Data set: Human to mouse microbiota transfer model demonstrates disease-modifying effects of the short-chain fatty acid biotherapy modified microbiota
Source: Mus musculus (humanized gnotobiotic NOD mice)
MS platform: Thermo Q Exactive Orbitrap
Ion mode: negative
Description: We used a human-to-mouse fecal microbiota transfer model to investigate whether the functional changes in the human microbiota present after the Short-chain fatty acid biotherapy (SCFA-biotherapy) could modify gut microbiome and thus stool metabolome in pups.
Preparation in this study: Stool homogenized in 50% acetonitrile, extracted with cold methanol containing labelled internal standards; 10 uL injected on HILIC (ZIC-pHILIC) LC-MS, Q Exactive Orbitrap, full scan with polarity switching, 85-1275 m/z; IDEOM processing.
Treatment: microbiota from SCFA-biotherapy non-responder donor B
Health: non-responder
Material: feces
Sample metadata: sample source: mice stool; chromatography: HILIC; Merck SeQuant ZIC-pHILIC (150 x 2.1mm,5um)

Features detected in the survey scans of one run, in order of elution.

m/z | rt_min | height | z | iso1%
146.061 | 14.12 | 4.9e5 | - | -
235.046 | 14.12 | 4.3e5 | - | -
313.056 | 14.12 | 4.0e5 | - | -
199.025 | 14.12 | 2.7e5 | - | -
217.119 | 14.14 | 4.6e5 | - | -
275.089 | 14.15 | 1.2e6 | - | -
185.057 | 14.15 | 5.4e5 | - | -
472.158 | 14.17 | 7.3e5 | 1 | 27
204.071 | 14.17 | 5.6e5 | - | -
203.056 | 14.17 | 5.5e5 | - | -
202.083 | 14.17 | 4.7e5 | - | -
345.166 | 14.17 | 3.0e5 | - | -
248.077 | 14.18 | 9.6e5 | - | -
547.186 | 14.18 | 2.7e5 | - | -
124.040 | 14.20 | 1.2e6 | - | -
288.121 | 14.20 | 1.0e6 | - | -
245.066 | 14.20 | 7.9e5 | - | -
335.146 | 14.20 | 5.4e5 | - | -
295.129 | 14.20 | 3.1e5 | - | -
158.046 | 14.20 | 2.7e5 | - | -
261.109 | 14.21 | 5.2e5 | - | -
424.183 | 14.23 | 3.4e5 | - | -
281.125 | 14.24 | 1.7e6 | 1 | 11
144.066 | 14.24 | 9.3e5 | - | -
311.122 | 14.24 | 8.0e5 | - | -
319.115 | 14.24 | 2.9e5 | - | -
275.054 | 14.24 | 2.8e5 | - | -
207.992 | 14.26 | 2.4e6 | 1 | 6
377.168 | 14.26 | 3.5e5 | - | -
229.002 | 14.26 | 3.4e5 | - | -
314.087 | 14.26 | 2.6e5 | - | -
487.305 | 14.27 | 1.4e6 | - | -
269.114 | 14.29 | 7.6e5 | - | -
509.093 | 14.29 | 6.3e5 | - | -
245.043 | 14.29 | 4.9e5 | - | -
387.151 | 14.29 | 4.6e5 | - | -
295.092 | 14.29 | 4.0e5 | - | -
321.095 | 14.29 | 4.0e5 | - | -
331.150 | 14.30 | 2.9e5 | - | -
329.103 | 14.32 | 4.0e5 | - | -
98.967 | 14.33 | 6.6e5 | - | -
157.014 | 14.33 | 5.6e5 | - | -
489.302 | 14.33 | 5.1e5 | 1 | 29
713.472 | 14.33 | 4.1e5 | - | -
488.308 | 14.33 | 4.0e5 | - | -
96.970 | 14.35 | 1.5e6 | - | -
286.091 | 14.35 | 7.4e5 | - | -
274.128 | 14.35 | 6.3e5 | - | -
314.100 | 14.35 | 3.7e5 | - | -
230.067 | 14.36 | 1.9e6 | - | -
206.057 | 14.36 | 1.2e6 | - | -
289.069 | 14.36 | 7.0e5 | - | -
253.093 | 14.36 | 6.7e5 | - | -
392.194 | 14.36 | 4.2e5 | - | -
428.166 | 14.36 | 3.8e5 | - | -
415.172 | 14.38 | 1.2e6 | - | -
131.046 | 14.38 | 4.8e5 | - | -
866.270 | 14.38 | 4.3e5 | - | -
464.215 | 14.38 | 4.0e5 | - | -
250.039 | 14.38 | 3.7e5 | - | -
237.007 | 14.38 | 3.5e5 | - | -
320.044 | 14.39 | 5.8e5 | - | -
449.130 | 14.39 | 4.2e5 | - | -
187.025 | 14.39 | 3.7e5 | - | -
382.198 | 14.39 | 3.1e5 | - | -
932.289 | 14.39 | 2.9e5 | 2 | 83
328.089 | 14.41 | 2.1e6 | - | -
470.150 | 14.41 | 3.9e5 | - | -
237.124 | 14.41 | 3.3e5 | - | -
173.045 | 14.42 | 6.3e5 | - | -
231.062 | 14.42 | 5.1e5 | - | -
170.046 | 14.42 | 4.4e5 | - | -
347.145 | 14.42 | 3.4e5 | - | -
233.078 | 14.42 | 3.1e5 | - | -
412.091 | 14.42 | 2.9e5 | - | -
87.009 | 14.42 | 2.7e5 | - | -
201.124 | 14.44 | 5.6e5 | - | -
182.057 | 14.44 | 4.5e5 | - | -
365.107 | 14.44 | 4.2e5 | - | -
314.055 | 14.44 | 4.2e5 | - | -
485.149 | 14.44 | 3.8e5 | - | -
444.137 | 14.45 | 2.9e6 | - | -
171.030 | 14.45 | 3.4e5 | - | -
277.140 | 14.45 | 3.1e5 | - | -
254.078 | 14.45 | 3.1e5 | - | -
138.067 | 14.45 | 2.7e5 | - | -
341.109 | 14.47 | 2.6e6 | 1 | 15
300.139 | 14.47 | 4.2e5 | - | -
416.175 | 14.47 | 3.5e5 | - | -
249.097 | 14.48 | 2.1e6 | - | -
216.051 | 14.48 | 1.3e6 | - | -
430.158 | 14.48 | 7.0e5 | - | -
229.120 | 14.48 | 4.1e5 | - | -
112.051 | 14.48 | 3.5e5 | - | -
227.138 | 14.48 | 3.2e5 | - | -
307.115 | 14.48 | 2.7e5 | - | -
239.077 | 14.50 | 9.3e5 | - | -
256.094 | 14.50 | 5.3e5 | - | -
167.035 | 14.50 | 3.8e5 | - | -
327.117 | 14.50 | 2.9e5 | - | -
247.130 | 14.50 | 2.6e5 | - | -
315.071 | 14.52 | 7.4e5 | - | -
121.029 | 14.52 | 7.3e5 | - | -
194.032 | 14.52 | 7.1e5 | - | -
460.167 | 14.52 | 2.9e5 | - | -
267.029 | 14.52 | 2.9e5 | - | -
515.174 | 14.52 | 2.6e5 | - | -
165.019 | 14.53 | 3.1e6 | 1 | 9
255.051 | 14.53 | 1.5e6 | 1 | 12
205.071 | 14.53 | 1.1e6 | - | -
445.137 | 14.53 | 5.8e5 | - | -
123.061 | 14.53 | 5.1e5 | - | -
261.073 | 14.53 | 4.9e5 | - | -
145.050 | 14.53 | 4.1e5 | - | -
455.236 | 14.53 | 3.5e5 | - | -
367.104 | 14.53 | 3.5e5 | - | -
226.083 | 14.53 | 3.4e5 | - | -
558.695 | 14.53 | 3.2e5 | - | -
374.167 | 14.55 | 7.2e5 | - | -
275.076 | 14.55 | 4.2e5 | - | -
396.148 | 14.55 | 3.1e5 | - | -
266.088 | 14.56 | 1.6e6 | 1 | 18
210.040 | 14.56 | 4.5e5 | - | -
209.104 | 14.56 | 3.9e5 | - | -
998.311 | 14.56 | 2.9e5 | - | -
368.098 | 14.56 | 2.8e5 | - | -
311.056 | 14.58 | 1.0e6 | - | -
270.061 | 14.58 | 9.5e5 | - | -
300.120 | 14.58 | 8.1e5 | - | -
278.088 | 14.58 | 7.4e5 | - | -
359.119 | 14.58 | 5.1e5 | - | -
417.161 | 14.58 | 4.1e5 | - | -
471.159 | 14.58 | 3.9e5 | - | -
371.120 | 14.58 | 2.7e5 | - | -
404.177 | 14.59 | 4.3e5 | - | -
163.025 | 14.59 | 2.6e5 | - | -
227.023 | 14.61 | 5.5e5 | - | -
163.073 | 14.61 | 3.0e5 | - | -
285.028 | 14.62 | 1.2e6 | - | -
146.062 | 14.62 | 5.9e5 | - | -
196.028 | 14.62 | 4.0e5 | - | -
225.061 | 14.62 | 3.2e5 | - | -
215.022 | 14.62 | 2.8e5 | - | -
314.135 | 14.64 | 2.1e6 | - | -
164.071 | 14.64 | 1.6e6 | - | -
446.178 | 14.64 | 6.6e5 | - | -
448.155 | 14.64 | 4.4e5 | - | -
392.118 | 14.64 | 4.0e5 | - | -
291.156 | 14.64 | 2.9e5 | - | -
309.108 | 14.65 | 3.0e5 | - | -
200.056 | 14.67 | 1.4e6 | - | -
163.061 | 14.67 | 5.1e5 | - | -
259.012 | 14.67 | 4.9e5 | - | -
130.062 | 14.67 | 4.5e5 | - | -
279.018 | 14.67 | 4.1e5 | - | -
467.139 | 14.67 | 3.1e5 | - | -
425.167 | 14.68 | 4.9e5 | - | -
271.129 | 14.68 | 4.5e5 | - | -
331.126 | 14.68 | 4.0e5 | - | -
388.172 | 14.68 | 2.8e5 | - | -
299.041 | 14.70 | 1.2e6 | - | -
223.109 | 14.70 | 5.6e5 | - | -
247.046 | 14.70 | 5.2e5 | - | -
257.078 | 14.70 | 4.3e5 | - | -
202.083 | 14.71 | 1.5e6 | - | -
90.971 | 14.71 | 1.1e6 | - | -
243.062 | 14.71 | 5.5e5 | - | -
259.082 | 14.71 | 5.0e5 | - | -
316.069 | 14.71 | 4.4e5 | - | -
268.013 | 14.71 | 2.6e5 | - | -
187.108 | 14.73 | 2.3e6 | 1 | 9
173.056 | 14.73 | 1.1e6 | - | -
174.077 | 14.73 | 5.6e5 | - | -
279.072 | 14.73 | 2.6e5 | - | -
244.082 | 14.74 | 9.2e5 | - | -
260.077 | 14.74 | 8.0e5 | - | -
161.056 | 14.74 | 3.4e5 | - | -
137.024 | 14.74 | 2.7e5 | - | -
222.991 | 14.76 | 1.0e6 | - | -
329.087 | 14.76 | 3.9e5 | - | -
132.066 | 14.76 | 2.9e5 | - | -
458.150 | 14.76 | 2.7e5 | - | -
94.980 | 14.77 | 2.7e6 | - | -
299.078 | 14.77 | 2.6e5 | - | -
276.072 | 14.79 | 8.8e5 | - | -
305.106 | 14.79 | 4.8e5 | - | -
411.162 | 14.79 | 2.8e5 | - | -
241.035 | 14.80 | 1.2e6 | - | -
349.161 | 14.80 | 6.6e5 | - | -
280.092 | 14.80 | 6.3e5 | - | -
256.236 | 14.80 | 2.8e5 | - | -
379.135 | 14.80 | 2.7e5 | - | -
199.061 | 14.82 | 6.1e5 | - | -
184.061 | 14.82 | 4.4e5 | - | -
208.020 | 14.82 | 4.2e5 | - | -
346.112 | 14.82 | 3.8e5 | - | -
459.173 | 14.82 | 3.3e5 | - | -
146.071 | 14.82 | 3.0e5 | - | -
130.051 | 14.83 | 2.7e6 | - | -
273.061 | 14.83 | 1.5e6 | - | -
222.044 | 14.83 | 6.5e5 | - | -
225.099 | 14.83 | 3.7e5 | - | -
420.133 | 14.83 | 3.1e5 | - | -
484.166 | 14.83 | 3.0e5 | - | -
232.046 | 14.85 | 1.6e6 | - | -
234.062 | 14.85 | 1.5e6 | - | -
146.058 | 14.85 | 1.4e6 | - | -
265.083 | 14.85 | 9.7e5 | - | -
146.030 | 14.85 | 6.7e5 | - | -
153.055 | 14.85 | 6.0e5 | - | -
408.150 | 14.85 | 5.6e5 | - | -
257.125 | 14.85 | 5.2e5 | - | -
271.057 | 14.85 | 4.1e5 | - | -
260.089 | 14.85 | 4.1e5 | - | -
92.047 | 14.85 | 4.0e5 | - | -
368.119 | 14.85 | 3.3e5 | - | -
453.171 | 14.85 | 2.9e5 | - | -
528.098 | 14.85 | 2.7e5 | - | -
102.056 | 14.86 | 2.8e6 | - | -
335.146 | 14.86 | 1.2e6 | - | -
300.084 | 14.86 | 9.7e5 | - | -
348.091 | 14.86 | 7.9e5 | - | -
290.070 | 14.86 | 7.7e5 | - | -
300.049 | 14.86 | 6.8e5 | - | -
245.078 | 14.86 | 5.5e5 | - | -
297.145 | 14.86 | 5.5e5 | - | -
416.119 | 14.86 | 5.4e5 | - | -
272.125 | 14.86 | 4.2e5 | - | -
204.087 | 14.86 | 3.7e5 | - | -
319.066 | 14.86 | 3.4e5 | - | -
488.161 | 14.86 | 3.3e5 | - | -
344.097 | 14.86 | 2.8e5 | - | -
209.045 | 14.86 | 2.8e5 | - | -
315.082 | 14.88 | 1.8e6 | 1 | 12
147.043 | 14.88 | 6.4e5 | - | -
241.002 | 14.88 | 5.8e5 | - | -
487.174 | 14.88 | 4.2e5 | - | -
244.045 | 14.88 | 4.2e5 | - | -
330.097 | 14.88 | 3.9e5 | - | -
435.113 | 14.88 | 3.7e5 | - | -
431.118 | 14.88 | 3.0e5 | - | -
303.071 | 14.89 | 2.4e6 | 1 | 13
325.035 | 14.89 | 1.1e6 | - | -
186.026 | 14.89 | 7.6e5 | - | -
229.035 | 14.89 | 7.0e5 | - | -
228.051 | 14.89 | 3.7e5 | - | -
289.056 | 14.89 | 3.0e5 | - | -
251.056 | 14.89 | 3.0e5 | - | -
222.076 | 14.89 | 2.7e5 | - | -
326.109 | 14.91 | 1.2e6 | - | -
146.055 | 14.91 | 1.1e6 | - | -
202.003 | 14.91 | 1.0e6 | - | -
146.068 | 14.91 | 8.4e5 | - | -
246.061 | 14.91 | 7.3e5 | - | -
288.082 | 14.91 | 5.3e5 | - | -
184.001 | 14.91 | 5.3e5 | - | -
181.014 | 14.91 | 3.8e5 | - | -
174.056 | 14.91 | 3.2e5 | - | -
352.070 | 14.91 | 2.8e5 | - | -
286.060 | 14.93 | 2.3e6 | - | -
152.059 | 14.93 | 2.3e6 | - | -
150.023 | 14.93 | 1.7e6 | - | -
340.125 | 14.93 | 1.6e6 | - | -
224.067 | 14.93 | 1.6e6 | - | -
301.053 | 14.93 | 1.1e6 | - | -
219.051 | 14.93 | 6.0e5 | - | -
320.098 | 14.93 | 3.1e5 | - | -
263.040 | 14.93 | 3.1e5 | - | -
298.104 | 14.93 | 3.0e5 | - | -
94.029 | 14.93 | 2.8e5 | - | -
306.049 | 14.94 | 2.9e6 | 1 | 10
146.065 | 14.94 | 1.5e6 | - | -
146.023 | 14.94 | 1.2e6 | - | -
290.087 | 14.94 | 8.6e5 | - | -
445.156 | 14.94 | 8.3e5 | - | -
355.150 | 14.94 | 6.4e5 | - | -
526.100 | 14.94 | 3.4e5 | - | -
174.065 | 14.94 | 3.3e5 | - | -
219.175 | 14.94 | 3.1e5 | - | -
263.060 | 14.96 | 1.0e6 | - | -
280.105 | 14.96 | 7.4e5 | - | -
430.229 | 14.96 | 6.5e5 | - | -
286.106 | 14.96 | 5.0e5 | - | -
248.023 | 14.96 | 3.6e5 | - | -
329.135 | 14.96 | 3.5e5 | - | -
155.035 | 14.96 | 2.9e5 | - | -
360.093 | 14.96 | 2.8e5 | - | -
196.061 | 14.97 | 9.0e5 | - | -
269.089 | 14.99 | 8.1e5 | - | -
306.119 | 14.99 | 6.6e5 | - | -
430.193 | 14.99 | 2.7e5 | - | -
308.098 | 15.00 | 2.7e6 | 1 | 13
85.029 | 15.00 | 2.7e5 | - | -
391.171 | 15.02 | 7.2e5 | - | -
174.028 | 15.02 | 3.7e5 | - | -
290.045 | 15.02 | 3.2e5 | - | -
359.061 | 15.03 | 2.9e6 | 1 | 15
124.040 | 15.03 | 2.5e6 | - | -
199.024 | 15.03 | 1.2e6 | - | -
223.028 | 15.03 | 1.0e6 | - | -
242.055 | 15.03 | 9.2e5 | - | -
188.104 | 15.03 | 6.6e5 | - | -
293.123 | 15.03 | 5.7e5 | - | -
94.030 | 15.03 | 3.9e5 | - | -
174.053 | 15.03 | 2.9e5 | - | -
131.035 | 15.05 | 2.0e6 | - | -
173.093 | 15.05 | 8.6e5 | - | -
167.044 | 15.05 | 8.2e5 | - | -
464.215 | 15.05 | 3.7e5 | - | -
188.067 | 15.05 | 3.6e5 | - | -
325.125 | 15.06 | 5.0e5 | - | -
346.126 | 15.06 | 4.8e5 | - | -
344.110 | 15.06 | 3.7e5 | - | -
313.151 | 15.06 | 2.8e5 | - | -
359.119 | 15.08 | 7.0e5 | - | -
144.078 | 15.08 | 3.8e5 | - | -
141.004 | 15.08 | 3.4e5 | - | -
174.016 | 15.08 | 2.7e5 | - | -
451.193 | 15.09 | 9.9e5 | - | -
127.051 | 15.09 | 6.5e5 | - | -
389.167 | 15.09 | 5.0e5 | - | -
313.114 | 15.09 | 4.2e5 | - | -
153.017 | 15.09 | 3.9e5 | - | -
87.008 | 15.09 | 3.9e5 | - | -
240.098 | 15.09 | 3.4e5 | - | -
174.069 | 15.09 | 3.3e5 | - | -
240.026 | 15.09 | 3.2e5 | - | -
240.011 | 15.09 | 3.1e5 | - | -
89.024 | 15.11 | 2.5e6 | - | -
113.024 | 15.11 | 2.5e6 | - | -
152.072 | 15.11 | 8.8e5 | - | -
141.017 | 15.11 | 7.3e5 | - | -
314.086 | 15.11 | 5.7e5 | - | -
149.045 | 15.11 | 5.5e5 | - | -
283.105 | 15.11 | 4.4e5 | - | -
403.146 | 15.11 | 3.5e5 | - | -
260.125 | 15.12 | 2.8e6 | 1 | 10
175.025 | 15.12 | 1.5e6 | - | -
474.179 | 15.12 | 3.2e5 | - | -
101.024 | 15.14 | 2.1e6 | - | -
119.035 | 15.14 | 1.6e6 | - | -
143.035 | 15.14 | 1.4e6 | - | -
378.104 | 15.14 | 7.2e5 | 1 | 18
365.120 | 15.14 | 3.2e5 | - | -
218.039 | 15.14 | 3.1e5 | - | -
240.071 | 15.14 | 3.0e5 | - | -
162.049 | 15.14 | 2.9e5 | - | -
373.160 | 15.15 | 7.8e5 | - | -
405.115 | 15.15 | 7.4e5 | - | -
213.040 | 15.15 | 5.9e5 | - | -
301.078 | 15.15 | 5.1e5 | - | -
277.104 | 15.15 | 4.6e5 | - | -
291.119 | 15.15 | 4.6e5 | - | -
531.276 | 15.15 | 3.0e5 | - | -
239.066 | 15.15 | 2.8e5 | - | -
479.199 | 15.17 | 1.4e6 | - | -
160.061 | 15.17 | 1.4e6 | - | -
357.142 | 15.17 | 4.7e5 | - | -
310.068 | 15.17 | 3.1e5 | - | -
312.094 | 15.18 | 3.9e5 | - | -
375.171 | 15.18 | 3.4e5 | - | -
456.249 | 15.18 | 3.3e5 | - | -
218.030 | 15.18 | 3.2e5 | - | -
247.093 | 15.20 | 1.1e6 | 1 | 13
332.146 | 15.20 | 8.4e5 | - | -
190.051 | 15.20 | 3.7e5 | - | -
423.119 | 15.20 | 3.6e5 | - | -
126.056 | 15.20 | 3.5e5 | - | -
401.157 | 15.20 | 3.3e5 | - | -
451.166 | 15.20 | 2.7e5 | - | -
265.056 | 15.21 | 1.0e6 | - | -
245.066 | 15.21 | 8.6e5 | - | -
261.073 | 15.21 | 3.5e5 | - | -
337.077 | 15.21 | 2.9e5 | - | -
189.040 | 15.23 | 4.8e5 | - | -
437.140 | 15.23 | 2.8e5 | - | -
137.040 | 15.24 | 2.9e6 | - | -
374.168 | 15.24 | 2.0e6 | - | -
171.006 | 15.24 | 2.0e6 | 1 | 17
90.971 | 15.24 | 1.2e6 | - | -
211.001 | 15.24 | 9.6e5 | - | -
187.987 | 15.24 | 3.9e5 | - | -
169.986 | 15.24 | 2.7e5 | - | -
334.076 | 15.24 | 2.7e5 | - | -
154.012 | 15.26 | 2.0e6 | - | -
190.072 | 15.26 | 6.0e5 | - | -
114.019 | 15.26 | 3.9e5 | - | -
413.107 | 15.26 | 3.6e5 | - | -
115.003 | 15.27 | 9.6e5 | - | -
171.030 | 15.27 | 6.8e5 | - | -
379.172 | 15.27 | 5.6e5 | - | -
284.044 | 15.27 | 5.2e5 | - | -
340.109 | 15.27 | 4.3e5 | - | -
115.040 | 15.27 | 3.7e5 | - | -
480.203 | 15.27 | 3.0e5 | - | -
253.002 | 15.27 | 2.9e5 | - | -
382.135 | 15.27 | 2.8e5 | - | -
159.030 | 15.29 | 1.4e6 | - | -
229.046 | 15.29 | 8.2e5 | - | -
193.017 | 15.29 | 6.5e5 | - | -
